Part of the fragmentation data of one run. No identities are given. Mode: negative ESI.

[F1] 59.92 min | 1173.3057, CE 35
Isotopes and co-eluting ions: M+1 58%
|mass/charge|Abundance|
|-----|-----|
|1129.421|121|
|1130.128|999|

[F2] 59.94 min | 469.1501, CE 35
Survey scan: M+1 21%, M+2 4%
|mass/charge|Abundance|
|-----|-----|
|145.035|417|
|162.995|191|
|187.008|54|
|325.248|91|
|349.191|999|
|367.150|41|
|451.323|41|

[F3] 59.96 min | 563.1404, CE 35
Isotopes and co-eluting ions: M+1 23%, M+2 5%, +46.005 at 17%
|mass/charge|Abundance|
|-----|-----|
|269.070|999|
|431.238|237|
|443.205|47|

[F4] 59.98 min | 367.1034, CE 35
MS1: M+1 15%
|mass/charge|Abundance|
|-----|-----|
|119.068|999|
|163.023|674|
|235.247|52|
|307.116|53|
|323.198|49|
|348.218|49|
|349.194|99|

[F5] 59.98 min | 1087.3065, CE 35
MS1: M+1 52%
|mass/charge|Abundance|
|-----|-----|
|327.150|65|
|469.172|171|
|470.084|108|
|617.124|97|
|618.159|131|
|634.957|91|
|717.334|71|
|718.188|144|
|719.810|53|
|762.156|161|
|779.249|144|
|780.277|242|
|821.237|62|
|900.216|67|
|923.254|369|
|924.175|999|
|925.995|103|
|943.975|399|
|982.469|73|
|986.052|118|
|1000.430|88|
|1001.263|46|
|1025.915|79|
|1044.199|49|
|1070.143|500|

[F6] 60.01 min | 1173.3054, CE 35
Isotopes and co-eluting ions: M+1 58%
|mass/charge|Abundance|
|-----|-----|
|1129.146|999|

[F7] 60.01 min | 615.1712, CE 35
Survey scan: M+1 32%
|mass/charge|Abundance|
|-----|-----|
|291.146|43|
|307.149|116|
|325.226|60|
|389.088|49|
|425.276|65|
|427.298|270|
|451.243|175|
|469.097|718|
|471.261|999|
|509.227|103|
|513.245|140|
|529.054|75|
|542.263|99|
|543.381|73|
|553.119|97|
|564.236|47|
|571.089|115|
|584.258|63|
|597.284|52|

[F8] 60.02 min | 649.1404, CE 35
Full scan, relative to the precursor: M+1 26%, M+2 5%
|mass/charge|Abundance|
|-----|-----|
|274.996|85|
|588.297|99|
|605.239|48|
|606.267|999|
|631.889|158|

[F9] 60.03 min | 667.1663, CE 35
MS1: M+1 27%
|mass/charge|Abundance|
|-----|-----|
|209.143|51|
|227.120|50|
|255.164|352|
|256.237|44|
|269.205|42|
|270.922|70|
|283.031|356|
|283.985|595|
|285.115|417|
|297.988|669|
|299.179|999|
|313.185|137|
|327.315|98|
|341.158|96|
|353.184|278|
|367.173|61|
|429.267|89|
|461.231|45|
|505.108|77|
|605.256|50|
|620.844|65|
|623.245|140|
|637.211|56|
|649.231|105|
|651.846|60|

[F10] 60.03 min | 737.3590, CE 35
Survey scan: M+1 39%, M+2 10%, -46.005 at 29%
|mass/charge|Abundance|
|-----|-----|
|345.035|161|
|425.435|93|
|462.241|95|
|545.045|128|
|557.484|202|
|563.260|168|
|587.211|568|
|588.268|233|
|589.302|712|
|605.281|79|
|620.702|116|
|635.116|85|
|640.874|80|
|646.936|207|
|649.199|227|
|650.995|163|
|661.076|170|
|665.576|77|
|677.216|370|
|679.156|96|
|686.976|152|
|690.928|127|
|691.573|178|
|693.161|999|
|695.161|332|
|714.418|119|
|715.573|78|
|719.059|675|

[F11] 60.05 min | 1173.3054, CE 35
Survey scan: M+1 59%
|mass/charge|Abundance|
|-----|-----|
|1087.233|44|
|1128.622|126|
|1129.255|999|

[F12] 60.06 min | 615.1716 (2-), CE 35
|mass/charge|Abundance|
|-----|-----|
|307.092|168|
|325.202|102|
|349.094|63|
|389.161|55|
|425.123|119|
|427.258|331|
|451.125|195|
|469.181|912|
|471.099|999|
|509.286|137|
|513.199|205|
|542.182|125|
|543.286|109|
|553.110|145|
|564.300|96|
|571.355|99|
|584.297|128|
|717.259|71|
|761.185|102|

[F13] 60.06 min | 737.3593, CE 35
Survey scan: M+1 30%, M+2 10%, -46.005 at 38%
|mass/charge|Abundance|
|-----|-----|
|400.951|113|
|409.117|76|
|415.307|84|
|473.256|95|
|499.406|103|
|545.359|88|
|547.330|109|
|553.388|105|
|579.497|99|
|587.264|217|
|588.223|315|
|589.210|999|
|600.983|90|
|605.218|87|
|637.348|192|
|647.269|76|
|649.068|126|
|665.472|266|
|667.318|76|
|674.451|79|
|677.313|290|
|688.141|127|
|691.182|138|
|693.191|993|
|695.296|565|
|701.005|253|
|704.989|257|
|719.352|556|

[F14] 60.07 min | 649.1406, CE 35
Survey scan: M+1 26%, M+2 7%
|mass/charge|Abundance|
|-----|-----|
|297.200|55|
|439.086|55|
|488.510|45|
|547.465|41|
|581.962|59|
|596.476|41|
|605.452|136|
|606.207|999|
|617.902|53|
|631.452|67|
|632.355|131|

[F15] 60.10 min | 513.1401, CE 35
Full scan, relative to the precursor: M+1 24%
|mass/charge|Abundance|
|-----|-----|
|163.097|500|
|349.181|999|
|367.137|512|
|409.239|87|
|469.221|295|

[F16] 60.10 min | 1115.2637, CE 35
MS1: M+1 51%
|mass/charge|Abundance|
|-----|-----|
|1027.179|999|
|1070.972|187|

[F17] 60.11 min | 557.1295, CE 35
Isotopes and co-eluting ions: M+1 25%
|mass/charge|Abundance|
|-----|-----|
|513.093|999|

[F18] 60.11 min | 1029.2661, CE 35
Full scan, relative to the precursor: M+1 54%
|mass/charge|Abundance|
|-----|-----|
|984.604|175|
|985.230|999|

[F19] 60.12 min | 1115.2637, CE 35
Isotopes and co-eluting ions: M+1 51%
|mass/charge|Abundance|
|-----|-----|
|1027.306|140|
|1028.138|999|
|1029.771|44|
|1071.328|61|
|1071.958|209|

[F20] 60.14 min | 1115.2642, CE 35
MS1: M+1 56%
|mass/charge|Abundance|
|-----|-----|
|1027.102|999|
|1071.008|164|

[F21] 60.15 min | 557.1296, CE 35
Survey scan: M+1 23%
|mass/charge|Abundance|
|-----|-----|
|513.201|999|

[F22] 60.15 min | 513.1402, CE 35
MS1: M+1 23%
|mass/charge|Abundance|
|-----|-----|
|163.007|499|
|349.165|999|
|367.092|558|
|409.174|232|
|469.103|358|

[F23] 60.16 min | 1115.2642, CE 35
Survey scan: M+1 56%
|mass/charge|Abundance|
|-----|-----|
|839.524|45|
|985.559|56|
|1027.224|462|
|1028.176|999|
|1070.963|105|
|1071.963|289|

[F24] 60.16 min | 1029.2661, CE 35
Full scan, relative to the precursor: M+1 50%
|mass/charge|Abundance|
|-----|-----|
|985.083|999|

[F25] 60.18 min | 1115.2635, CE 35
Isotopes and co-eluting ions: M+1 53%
|mass/charge|Abundance|
|-----|-----|
|986.495|43|
|1028.604|430|
|1029.298|999|
|1030.917|68|
|1072.903|275|

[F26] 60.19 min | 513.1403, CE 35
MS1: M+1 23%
|mass/charge|Abundance|
|-----|-----|
|163.045|757|
|164.091|296|
|211.122|55|
|290.976|67|
|307.171|52|
|308.298|73|
|325.176|47|
|349.153|971|
|350.282|999|
|367.159|379|
|368.189|517|
|381.352|44|
|410.290|381|
|428.260|51|
|469.403|204|
|470.258|556|
|491.741|93|
|492.344|102|
|495.760|56|

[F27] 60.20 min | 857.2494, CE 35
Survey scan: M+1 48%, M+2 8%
|mass/charge|Abundance|
|-----|-----|
|587.174|94|
|813.111|999|

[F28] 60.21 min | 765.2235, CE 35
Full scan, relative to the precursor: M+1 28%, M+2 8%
|mass/charge|Abundance|
|-----|-----|
|617.225|110|
|677.140|57|
|721.250|999|
|743.124|43|

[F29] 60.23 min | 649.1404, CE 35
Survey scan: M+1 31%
|mass/charge|Abundance|
|-----|-----|
|491.230|41|
|604.690|126|
|605.299|999|
|631.180|175|

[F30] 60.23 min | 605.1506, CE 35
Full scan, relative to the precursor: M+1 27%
|mass/charge|Abundance|
|-----|-----|
|269.092|999|
|311.162|43|
|443.106|53|
|473.245|322|
|545.187|312|
|563.133|656|

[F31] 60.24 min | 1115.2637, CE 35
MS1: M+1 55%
|mass/charge|Abundance|
|-----|-----|
|840.177|44|
|986.457|54|
|1027.177|83|
|1028.549|272|
|1029.190|999|
|1031.027|77|
|1072.966|235|

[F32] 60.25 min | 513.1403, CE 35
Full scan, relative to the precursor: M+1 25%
|mass/charge|Abundance|
|-----|-----|
|162.981|584|
|164.087|209|
|210.978|67|
|212.230|69|
|291.319|61|
|308.163|60|
|325.150|68|
|326.103|67|
|349.159|999|
|350.107|893|
|367.124|413|
|368.198|774|
|381.378|46|
|409.111|140|
|410.291|611|
|469.235|256|
|470.203|565|
|486.204|40|
|492.175|254|

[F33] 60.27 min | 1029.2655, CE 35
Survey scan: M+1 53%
|mass/charge|Abundance|
|-----|-----|
|986.077|999|

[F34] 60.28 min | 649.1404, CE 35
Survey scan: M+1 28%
|mass/charge|Abundance|
|-----|-----|
|604.579|81|
|605.243|999|
|631.249|135|

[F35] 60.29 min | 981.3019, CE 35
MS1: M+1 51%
|mass/charge|Abundance|
|-----|-----|
|365.007|127|
|407.286|177|
|443.084|163|
|460.894|118|
|525.244|103|
|545.041|568|
|601.562|119|
|655.328|999|
|673.219|784|
|682.387|65|
|689.283|95|
|791.253|163|
|873.335|423|
|937.307|854|
|958.722|125|
|959.396|259|
|962.828|289|

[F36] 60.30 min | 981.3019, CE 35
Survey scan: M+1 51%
|mass/charge|Abundance|
|-----|-----|
|304.139|209|
|311.363|176|
|509.203|290|
|545.306|176|
|563.325|576|
|570.995|311|
|602.178|209|
|610.572|627|
|629.118|274|
|653.863|437|
|674.055|999|
|679.234|160|
|817.497|586|
|842.439|209|
|896.090|340|
|952.131|323|
|964.224|159|

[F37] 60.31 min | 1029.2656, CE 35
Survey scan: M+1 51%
|mass/charge|Abundance|
|-----|-----|
|985.377|226|
|986.246|999|

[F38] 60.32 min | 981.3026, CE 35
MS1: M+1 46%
|mass/charge|Abundance|
|-----|-----|
|345.217|296|
|375.046|350|
|423.247|824|
|448.927|354|
|454.077|183|
|461.271|814|
|588.123|390|
|593.108|295|
|603.119|880|
|617.249|447|
|628.854|183|
|635.359|938|
|643.309|240|
|655.269|183|
|673.316|322|
|690.518|164|
|801.586|320|
|844.981|579|
|901.112|315|
|937.169|994|
|949.362|640|
|951.297|727|
|963.258|999|

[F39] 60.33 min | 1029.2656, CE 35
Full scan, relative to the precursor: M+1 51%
|mass/charge|Abundance|
|-----|-----|
|986.538|227|
|987.185|999|

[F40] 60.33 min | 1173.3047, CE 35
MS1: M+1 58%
|mass/charge|Abundance|
|-----|-----|
|677.342|53|
|967.144|46|
|986.199|41|
|1130.157|78|
|1131.316|999|
|1157.277|55|

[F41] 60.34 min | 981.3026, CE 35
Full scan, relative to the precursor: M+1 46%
|mass/charge|Abundance|
|-----|-----|
|491.211|238|
|545.256|755|
|588.450|463|
|609.372|216|
|672.552|417|
|674.475|423|
|718.604|999|
|762.653|494|
|862.097|709|
|916.327|307|
|921.599|356|
|963.982|720|

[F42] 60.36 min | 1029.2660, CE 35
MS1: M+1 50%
|mass/charge|Abundance|
|-----|-----|
|987.135|999|

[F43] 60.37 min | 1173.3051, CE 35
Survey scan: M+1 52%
|mass/charge|Abundance|
|-----|-----|
|762.235|44|
|967.369|53|
|969.282|44|
|1089.035|47|
|1113.479|44|
|1131.197|999|

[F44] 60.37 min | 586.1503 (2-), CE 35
|mass/charge|Abundance|
|-----|-----|
|514.193|43|
|542.410|42|
|564.169|999|

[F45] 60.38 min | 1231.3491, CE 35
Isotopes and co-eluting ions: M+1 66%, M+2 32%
|mass/charge|Abundance|
|-----|-----|
|367.212|48|
|469.204|364|
|717.200|999|
|761.213|549|
|779.003|142|
|923.037|412|
|943.362|58|
|1067.212|400|
|1087.068|380|
|1129.258|147|
|1187.015|247|
|1212.067|53|
|1213.154|121|

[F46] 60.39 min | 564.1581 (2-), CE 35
|mass/charge|Abundance|
|-----|-----|
|269.027|999|
|270.116|177|
|291.231|91|
|367.091|44|
|431.142|180|
|432.223|57|
|469.239|41|
|491.200|131|
|533.232|89|
|983.183|47|

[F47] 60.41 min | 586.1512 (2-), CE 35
|mass/charge|Abundance|
|-----|-----|
|513.330|66|
|541.236|46|
|542.134|53|
|564.175|999|

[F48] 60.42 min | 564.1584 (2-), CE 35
|mass/charge|Abundance|
|-----|-----|
|269.090|999|
|270.207|180|
|291.131|56|
|367.208|43|
|431.144|151|
|432.298|53|
|469.280|48|
|491.157|82|
|492.101|59|
|533.237|54|
|983.124|42|

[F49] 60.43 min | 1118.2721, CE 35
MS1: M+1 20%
|mass/charge|Abundance|
|-----|-----|
|988.044|105|
|1028.094|109|
|1029.208|142|
|1030.111|999|
|1031.215|45|
|1032.151|65|
|1073.835|233|
|1099.403|45|

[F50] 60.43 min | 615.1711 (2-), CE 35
|mass/charge|Abundance|
|-----|-----|
|291.090|92|
|325.183|327|
|427.261|71|
|428.323|269|
|469.168|999|
|470.115|960|
|471.175|288|
|472.220|493|
|492.597|83|
|513.584|80|
|514.211|212|
|533.798|135|
|542.760|760|
|543.656|161|
|544.328|127|
|554.147|98|
|564.558|150|
|572.289|447|
|584.584|330|
|593.935|85|
|598.211|126|
|717.247|228|
|718.253|349|
|761.002|321|
|762.069|549|
|763.109|121|
|1068.058|171|
|1130.433|111|

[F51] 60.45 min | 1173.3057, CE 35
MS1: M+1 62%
|mass/charge|Abundance|
|-----|-----|
|966.066|48|
|1130.083|999|

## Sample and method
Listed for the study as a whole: Petroselinum crispum, blank sample
Mass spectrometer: LTQ-FT (Thermo Fisher Scientific)
Sample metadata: cultivar: Paramount; treatment: greenhouse grown, 15N labeled; organism: Petroselinum crispum
Title: LC-MS analysis of parsley
